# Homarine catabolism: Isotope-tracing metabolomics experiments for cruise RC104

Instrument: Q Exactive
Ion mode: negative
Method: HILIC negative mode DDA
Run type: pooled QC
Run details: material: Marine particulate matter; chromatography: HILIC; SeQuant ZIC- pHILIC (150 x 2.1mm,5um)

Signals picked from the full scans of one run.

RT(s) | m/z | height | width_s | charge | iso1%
1482 | 140.9770 | 1.5e6 | 46 | - | -
1482 | 206.9492 | 1.1e6 | 39 | - | -
1482 | 378.8857 | 9.2e5 | 45 | - | -
1482 | 590.8142 | 5.9e5 | 37 | - | -
1482 | 295.4050 | 4.0e5 | 27 | - | -
1482 | 250.9394 | 3.8e5 | 43 | - | -
1482 | 473.8589 | 3.1e5 | 18 | - | -
1482 | 560.3154 | 2.7e5 | 13 | - | -
1482 | 844.7201 | 2.5e5 | 25 | - | -
1482 | 663.8053 | 2.0e5 | 33 | - | -
1482 | 337.3893 | 1.3e5 | 21 | - | -
1482 | 348.8933 | 1.3e5 | 24 | - | -
1482 | 736.7962 | 1.3e5 | 27 | - | -
1483 | 612.7960 | 5.7e6 | 39 | 1 | 9
1483 | 506.8315 | 5.4e6 | 44 | 1 | 7
1483 | 559.8138 | 1.7e6 | 27 | 1 | 10
1483 | 314.8997 | 1.6e6 | 40 | - | -
1483 | 579.8100 | 9.4e5 | 31 | 1 | 13
1483 | 368.3833 | 8.6e5 | 33 | - | -
1483 | 348.8877 | 5.6e5 | 30 | - | -
1483 | 165.9723 | 4.7e5 | 29 | - | -
1483 | 362.8909 | 4.2e5 | 39 | - | -
1483 | 205.9651 | 3.6e5 | 26 | - | -
1483 | 802.7423 | 3.1e5 | 13 | - | -
1483 | 468.8548 | 2.7e5 | 21 | - | -
1483 | 537.8320 | 2.5e5 | 25 | - | -
1483 | 161.9751 | 2.4e5 | 23 | - | -
1483 | 128.9793 | 2.0e5 | 29 | - | -
1483 | 305.9194 | 1.7e5 | 24 | - | -
1483 | 449.8605 | 1.6e5 | 36 | - | -
1483 | 769.7692 | 1.6e5 | 11 | - | -
1483 | 580.3124 | 1.5e5 | 14 | 2 | 78
1484 | 824.7247 | 2.9e6 | 34 | 1 | 13
1484 | 665.7783 | 1.1e6 | 30 | - | -
1484 | 685.7736 | 8.1e5 | 26 | - | -
1484 | 526.8279 | 5.7e5 | 31 | - | -
1484 | 654.7875 | 5.4e5 | 32 | - | -
1484 | 515.8497 | 3.1e5 | 19 | - | -
1484 | 613.2975 | 3.0e5 | 20 | - | -
1484 | 643.7961 | 2.8e5 | 19 | - | -
1484 | 610.8231 | 2.3e5 | 16 | - | -
1484 | 480.8526 | 2.2e5 | 32 | - | -
1484 | 767.4123 | 2.1e5 | 5 | - | -
1484 | 99.9764 | 1.9e5 | 42 | - | -
1484 | 395.3713 | 1.8e5 | 24 | - | -
1484 | 719.7638 | 1.8e5 | 32 | - | -
1484 | 813.7307 | 1.4e5 | 10 | - | -
1484 | 354.8917 | 1.4e5 | 8 | - | -
1484 | 363.8862 | 1.3e5 | 27 | - | -
1484 | 304.4032 | 1.3e5 | 9 | - | -
1484 | 125.9796 | 1.2e5 | 32 | - | -
1484 | 148.0141 | 1.2e5 | 33 | - | -
1485 | 375.3753 | 2.3e5 | 24 | - | -
1485 | 877.7065 | 2.1e5 | 19 | - | -
1485 | 686.2757 | 1.8e5 | 24 | - | -
1485 | 463.3501 | 1.3e5 | 21 | - | -
1485 | 163.0504 | 1.3e5 | 3 | - | -
1486 | 367.8816 | 9.5e6 | 40 | 1 | 5
1486 | 601.8052 | 3.5e5 | 15 | - | -
1486 | 683.4392 | 3.4e5 | 14 | - | -
1486 | 145.9777 | 2.4e5 | 33 | - | -
1486 | 754.0815 | 1.7e5 | 34 | - | -
1486 | 780.7604 | 1.6e5 | 8 | - | -
1486 | 747.7873 | 1.3e5 | 7 | - | -
1487 | 453.8497 | 9.8e5 | 29 | - | -
1487 | 652.8142 | 1.8e5 | 43 | - | -
1487 | 633.2937 | 1.7e5 | 22 | - | -
1487 | 489.8527 | 1.5e5 | 16 | - | -
1487 | 548.8282 | 1.3e5 | 4 | - | -
1487 | 124.9706 | 1.3e5 | 26 | - | -
1487 | 390.3715 | 1.3e5 | 11 | - | -
1487 | 271.9376 | 2.8e5 | 16 | - | -
1489 | 310.9347 | 1.7e5 | 30 | - | -
1489 | 496.3354 | 1.3e5 | 10 | - | -
1489 | 886.7250 | 1.2e5 | 12 | - | -
1490 | 376.9064 | 1.6e5 | 24 | - | -
1490 | 139.9930 | 1.4e5 | 23 | - | -
1493 | 61.0166 | 1.2e5 | 7 | - | -
1493 | 100.9979 | 7.4e5 | 4 | - | -
1493 | 135.0188 | 5.2e5 | 60 | - | -
